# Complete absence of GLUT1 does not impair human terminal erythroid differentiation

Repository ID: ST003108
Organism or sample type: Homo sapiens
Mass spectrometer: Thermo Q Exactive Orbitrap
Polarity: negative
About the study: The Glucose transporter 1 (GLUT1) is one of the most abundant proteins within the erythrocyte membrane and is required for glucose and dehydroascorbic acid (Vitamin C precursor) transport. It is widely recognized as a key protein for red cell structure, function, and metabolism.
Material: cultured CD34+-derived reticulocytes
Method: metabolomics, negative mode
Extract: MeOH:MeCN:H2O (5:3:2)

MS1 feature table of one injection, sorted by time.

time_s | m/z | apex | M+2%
251 | 157.0106 | 3.2e3 | -
251 | 262.8715 | 2.5e3 | -
251 | 522.0824 | 2.1e3 | -
251 | 656.1598 | 1.9e3 | -
251 | 340.7956 | 1.5e3 | -
251 | 100.9243 | 1.5e3 | -
251 | 231.0214 | 1.5e3 | -
251 | 328.8377 | 1.4e3 | -
251 | 315.8936 | 1.4e3 | -
251 | 804.1062 | 1.6e3 | -
251 | 228.0296 | 1.5e3 | -
251 | 149.0595 | 1.4e3 | -
252 | 154.0609 | 1.7e3 | -
252 | 144.0653 | 1.7e3 | -
252 | 91.0275 | 1.6e3 | -
252 | 156.9235 | 1.5e3 | -
253 | 102.9552 | 2.1e4 | -
253 | 106.0395 | 1.2e4 | -
253 | 118.9254 | 1.1e4 | -
253 | 240.0634 | 3.5e3 | -
253 | 253.8657 | 2.0e3 | -
253 | 254.8646 | 1.7e3 | -
253 | 188.8868 | 1.7e3 | -
253 | 128.9791 | 1.6e3 | -
253 | 189.0295 | 1.7e3 | -
253 | 110.0344 | 1.6e3 | -
253 | 144.1097 | 1.5e3 | -
253 | 136.8974 | 1.5e3 | -
253 | 278.9314 | 1.4e3 | -
253 | 184.8887 | 1.3e3 | -
254 | 237.0910 | 1.8e3 | -
254 | 597.0977 | 1.6e3 | -
254 | 97.0391 | 1.3e3 | -
254 | 259.8528 | 1.3e3 | -
254 | 463.1133 | 1.3e3 | -
254 | 122.0231 | 5.1e3 | -
254 | 242.0553 | 1.4e3 | -
255 | 112.0025 | 2.0e3 | -
255 | 134.0233 | 1.3e3 | -
255 | 78.9172 | 7.4e3 | -
255 | 90.0082 | 3.0e3 | -
255 | 140.9844 | 2.4e3 | -
255 | 148.0504 | 1.7e3 | -
255 | 116.0702 | 1.6e3 | -
255 | 103.0021 | 1.3e3 | -
256 | 158.8918 | 1.4e4 | -
256 | 271.8608 | 2.8e3 | -
256 | 127.0134 | 2.7e3 | -
256 | 163.0025 | 2.2e3 | -
256 | 185.1537 | 2.0e3 | -
256 | 241.1805 | 1.4e3 | -
256 | 216.0171 | 3.9e3 | -
256 | 344.9311 | 1.8e3 | -
256 | 804.1064 | 1.7e3 | -
256 | 164.0342 | 1.4e3 | -
257 | 91.0204 | 1.2e4 | -
257 | 80.9152 | 8.5e3 | -
257 | 101.0592 | 2.4e3 | -
257 | 250.8668 | 2.2e3 | -
257 | 136.0502 | 1.6e3 | -
257 | 107.0235 | 1.4e3 | -
257 | 121.0280 | 3.3e4 | -
257 | 123.0549 | 2.0e3 | -
257 | 118.9406 | 1.6e3 | -
257 | 226.9309 | 1.5e3 | -
258 | 163.0389 | 1.7e3 | -
258 | 280.9572 | 1.4e3 | -
258 | 803.1962 | 1.3e3 | -
258 | 118.9254 | 9.9e3 | -
258 | 274.8626 | 3.2e3 | -
258 | 99.0071 | 2.6e3 | -
258 | 124.0389 | 2.3e3 | -
258 | 218.9627 | 2.2e3 | -
258 | 127.0750 | 2.2e3 | -
258 | 224.0317 | 2.0e3 | -
258 | 192.9256 | 1.8e3 | -
259 | 68.0125 | 6.5e3 | -
259 | 211.0394 | 1.7e3 | -
259 | 122.0345 | 1.7e3 | -
259 | 340.7955 | 1.4e3 | -
259 | 300.9116 | 1.4e3 | -
259 | 108.0440 | 1.4e3 | -
259 | 158.8919 | 1.2e4 | -
259 | 138.0183 | 9.9e3 | -
259 | 122.0233 | 6.6e3 | -
259 | 338.7949 | 2.0e3 | -
259 | 176.8578 | 1.9e3 | -
259 | 121.0429 | 1.8e3 | -
259 | 83.0486 | 1.7e3 | -
259 | 250.1446 | 1.6e3 | -
259 | 141.0292 | 1.4e3 | -
259 | 143.0336 | 1.4e3 | -
259 | 85.0027 | 1.3e3 | -
259 | 216.0540 | 1.3e3 | -
259 | 176.9482 | 1.3e3 | -
260 | 314.8854 | 1.7e3 | -
260 | 115.0498 | 1.4e3 | -
260 | 180.9720 | 1.6e3 | -
260 | 258.9208 | 1.6e3 | -
260 | 114.0545 | 1.4e3 | -
260 | 298.0466 | 1.4e3 | -
261 | 168.9982 | 1.7e3 | -
261 | 156.9236 | 1.3e3 | -
262 | 194.8823 | 1.4e3 | -
262 | 362.8912 | 2.2e3 | -
262 | 284.2674 | 1.9e3 | -
262 | 144.9980 | 1.8e3 | -
262 | 312.8623 | 1.6e3 | -
262 | 88.0024 | 1.5e3 | -
263 | 268.8600 | 3.1e3 | -
263 | 179.8592 | 1.9e3 | -
263 | 238.8844 | 1.6e3 | -
264 | 266.8617 | 3.7e3 | -
264 | 182.8606 | 1.8e3 | -
264 | 184.9846 | 1.5e3 | -
264 | 893.1556 | 1.5e3 | -
264 | 657.1585 | 1.4e3 | -
265 | 304.9640 | 1.9e3 | -
265 | 284.8670 | 1.8e3 | -
265 | 166.9826 | 1.8e3 | -
265 | 144.0734 | 1.7e3 | -
265 | 445.0845 | 1.7e3 | -
265 | 276.8741 | 1.5e3 | -
265 | 320.8615 | 1.4e3 | -
266 | 140.9846 | 2.7e3 | -
267 | 186.9380 | 2.2e3 | -
267 | 667.1408 | 1.9e3 | -
267 | 191.1067 | 1.7e3 | -
267 | 125.0230 | 1.6e3 | -
267 | 387.0972 | 1.4e3 | -
267 | 352.9454 | 1.4e3 | -
267 | 210.8480 | 1.6e3 | -
268 | 522.0826 | 1.9e3 | -
268 | 158.8919 | 1.0e4 | -
268 | 508.1217 | 2.4e3 | -
268 | 804.1066 | 1.4e3 | -
268 | 144.0652 | 1.4e3 | -
268 | 168.9720 | 1.3e3 | -
268 | 278.8716 | 1.3e3 | -
269 | 803.1961 | 1.5e3 | -
269 | 216.0171 | 2.2e3 | -
270 | 182.8605 | 1.6e3 | -
270 | 197.9571 | 1.3e3 | -
270 | 80.9152 | 5.8e3 | -
270 | 78.9172 | 5.0e3 | -
270 | 122.0233 | 4.7e3 | -
270 | 204.9030 | 1.7e3 | -
270 | 895.1546 | 1.4e3 | -
271 | 136.8975 | 1.7e3 | -
271 | 187.8877 | 1.7e3 | -
271 | 147.0187 | 1.5e3 | -
271 | 187.1330 | 1.5e3 | -
271 | 158.9492 | 1.4e3 | -
271 | 278.8279 | 1.4e3 | -
271 | 134.0234 | 2.0e3 | -
271 | 298.0464 | 1.8e3 | -
271 | 99.0436 | 1.6e3 | -
271 | 254.9261 | 1.5e3 | -
272 | 350.8700 | 1.7e3 | -
272 | 141.0696 | 1.4e3 | -
272 | 170.0447 | 1.5e3 | -
272 | 300.9121 | 1.4e3 | -
273 | 281.2482 | 1.9e3 | -
273 | 320.8613 | 1.6e3 | -
273 | 133.0128 | 1.4e3 | -
273 | 264.8557 | 1.3e3 | -
273 | 87.0435 | 1.6e3 | -
273 | 160.9753 | 1.6e3 | -
273 | 352.9453 | 1.5e3 | -
274 | 377.0038 | 2.0e3 | -
274 | 241.1804 | 1.8e3 | -
274 | 176.9482 | 1.4e3 | -
274 | 140.9846 | 3.2e3 | -
274 | 641.1263 | 1.9e3 | -
274 | 88.0024 | 1.9e3 | -
274 | 97.0279 | 1.7e3 | -
274 | 182.8605 | 1.7e3 | -
274 | 131.0155 | 1.6e3 | -
274 | 817.1582 | 1.6e3 | -
275 | 92.0238 | 2.8e3 | -
275 | 99.0071 | 2.1e3 | -
275 | 108.0440 | 1.4e3 | -
275 | 238.8352 | 1.4e3 | -
275 | 176.8941 | 2.0e3 | -
276 | 162.9668 | 1.4e4 | -
276 | 231.0213 | 1.9e3 | -
276 | 286.9340 | 1.8e3 | -
276 | 159.0138 | 1.6e3 | -
276 | 227.1647 | 1.6e3 | -
276 | 201.1123 | 1.4e3 | -
276 | 186.9380 | 1.7e3 | -
276 | 350.8381 | 1.6e3 | -
276 | 166.9826 | 1.6e3 | -
276 | 672.0991 | 1.4e3 | -
277 | 112.0389 | 2.8e3 | -
277 | 149.0595 | 1.7e3 | -
277 | 184.0475 | 1.6e3 | -
277 | 110.0344 | 1.5e3 | -
277 | 124.9818 | 1.4e3 | -
277 | 118.9254 | 9.6e3 | -
